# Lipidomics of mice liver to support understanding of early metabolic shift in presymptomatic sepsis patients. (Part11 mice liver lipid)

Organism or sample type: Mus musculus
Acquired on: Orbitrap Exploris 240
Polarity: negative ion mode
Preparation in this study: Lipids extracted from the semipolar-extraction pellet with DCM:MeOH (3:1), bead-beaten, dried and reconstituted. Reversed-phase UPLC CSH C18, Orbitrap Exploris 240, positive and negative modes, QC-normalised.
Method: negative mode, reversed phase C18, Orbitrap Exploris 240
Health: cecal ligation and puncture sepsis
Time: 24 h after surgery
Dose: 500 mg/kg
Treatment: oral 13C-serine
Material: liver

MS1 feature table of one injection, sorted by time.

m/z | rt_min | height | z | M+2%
918.542 | 7.71 | 1.3e5 | - | -
300.003 | 7.71 | 6.4e4 | - | -
1068.493 | 7.72 | 2.7e5 | - | -
862.518 | 7.72 | 1.8e5 | - | -
688.492 | 7.72 | 1.7e5 | - | -
928.504 | 7.72 | 1.3e5 | 1 | 49
888.532 | 7.72 | 1.3e5 | - | -
1198.450 | 7.72 | 8.7e4 | - | -
1085.477 | 7.72 | 6.0e4 | - | -
204.974 | 7.73 | 2.0e5 | - | -
257.955 | 7.73 | 7.5e4 | - | -
203.978 | 7.73 | 7.5e4 | - | -
1070.500 | 7.73 | 7.4e4 | - | -
955.514 | 7.74 | 1.2e5 | 1 | 30
1136.481 | 7.74 | 9.0e4 | 1 | -
851.563 | 7.74 | 7.8e4 | - | -
308.908 | 7.74 | 7.2e4 | - | -
1059.468 | 7.74 | 6.1e4 | - | -
254.957 | 7.75 | 1.3e5 | - | -
944.488 | 7.75 | 1.0e5 | - | -
313.054 | 7.75 | 9.8e4 | - | -
1084.469 | 7.75 | 9.7e4 | - | -
1032.533 | 7.75 | 9.1e4 | - | -
766.538 | 7.75 | 6.2e4 | - | -
228.960 | 7.77 | 2.3e5 | - | -
222.985 | 7.77 | 8.2e4 | - | -
1156.478 | 7.77 | 7.5e4 | - | -
225.002 | 7.77 | 7.4e4 | - | -
1019.498 | 7.77 | 6.0e4 | - | -
258.952 | 7.77 | 5.9e4 | - | -
843.167 | 7.78 | 7.1e4 | - | -
844.168 | 7.78 | 6.8e4 | 1 | -
248.900 | 7.78 | 5.7e4 | - | -
1094.508 | 7.79 | 1.4e5 | 1 | 28
948.508 | 7.79 | 1.3e5 | - | -
761.581 | 7.79 | 6.5e4 | 1 | -
982.533 | 7.80 | 5.8e4 | - | -
964.548 | 7.81 | 3.4e5 | 1 | 23
880.538 | 7.81 | 2.4e5 | - | -
580.494 | 7.81 | 9.8e4 | - | -
797.534 | 7.81 | 7.4e4 | 1 | -
830.500 | 7.81 | 6.5e4 | - | -
1042.495 | 7.81 | 6.5e4 | 1 | -
1010.544 | 7.81 | 6.4e4 | 1 | -
1026.520 | 7.82 | 3.4e5 | 1 | -
960.539 | 7.82 | 1.6e5 | 1 | -
1496.067 | 7.82 | 1.2e5 | 1 | -
1088.492 | 7.82 | 1.0e5 | 1 | -
846.569 | 7.82 | 9.6e4 | 1 | -
980.523 | 7.82 | 9.5e4 | - | -
990.550 | 7.82 | 7.6e4 | 1 | -
786.529 | 7.83 | 2.2e5 | 1 | -
797.469 | 7.83 | 1.7e5 | - | -
834.189 | 7.83 | 9.6e4 | - | -
962.550 | 7.83 | 9.4e4 | - | -
880.196 | 7.83 | 7.7e4 | - | -
743.138 | 7.84 | 3.2e5 | 1 | 62
883.433 | 7.84 | 1.7e5 | 1 | -
881.541 | 7.84 | 1.4e5 | - | -
821.553 | 7.84 | 1.2e5 | - | -
835.188 | 7.84 | 8.3e4 | - | -
974.507 | 7.84 | 6.9e4 | - | -
1157.483 | 7.84 | 6.0e4 | - | -
648.482 | 7.84 | 5.9e4 | - | -
814.539 | 7.85 | 3.2e5 | 1 | 25
852.491 | 7.85 | 2.2e5 | 1 | 23
235.926 | 7.85 | 2.0e5 | - | -
845.566 | 7.85 | 1.8e5 | - | -
567.088 | 7.85 | 1.4e5 | 1 | -
942.555 | 7.85 | 1.2e5 | 1 | 51
833.189 | 7.85 | 1.1e5 | - | -
997.421 | 7.85 | 1.0e5 | - | -
521.083 | 7.85 | 7.6e4 | - | -
879.195 | 7.85 | 7.2e4 | - | -
1498.075 | 7.85 | 6.4e4 | - | -
205.988 | 7.85 | 6.2e4 | - | -
875.486 | 7.86 | 3.2e5 | - | -
872.487 | 7.86 | 2.7e5 | 1 | -
798.466 | 7.86 | 1.6e5 | 1 | -
920.476 | 7.86 | 1.2e5 | - | -
277.184 | 7.86 | 7.2e4 | - | -
877.498 | 7.86 | 7.2e4 | - | -
951.466 | 7.86 | 7.0e4 | - | -
893.155 | 7.86 | 6.8e4 | - | -
976.511 | 7.86 | 6.8e4 | 1 | -
888.439 | 7.86 | 6.2e4 | - | -
887.443 | 7.86 | 6.2e4 | - | -
227.496 | 7.86 | 6.1e4 | - | -
881.194 | 7.86 | 6.0e4 | - | -
969.475 | 7.86 | 5.8e4 | - | -
796.466 | 7.87 | 2.9e5 | - | -
837.479 | 7.87 | 1.9e5 | 1 | -
912.538 | 7.87 | 1.5e5 | 1 | 70
920.426 | 7.87 | 7.7e4 | 1 | -
860.438 | 7.87 | 7.7e4 | - | -
892.429 | 7.87 | 7.6e4 | - | -
981.530 | 7.87 | 7.4e4 | - | -
975.517 | 7.87 | 6.6e4 | - | -
895.154 | 7.87 | 5.8e4 | - | -
998.423 | 7.89 | 2.4e5 | 1 | 29
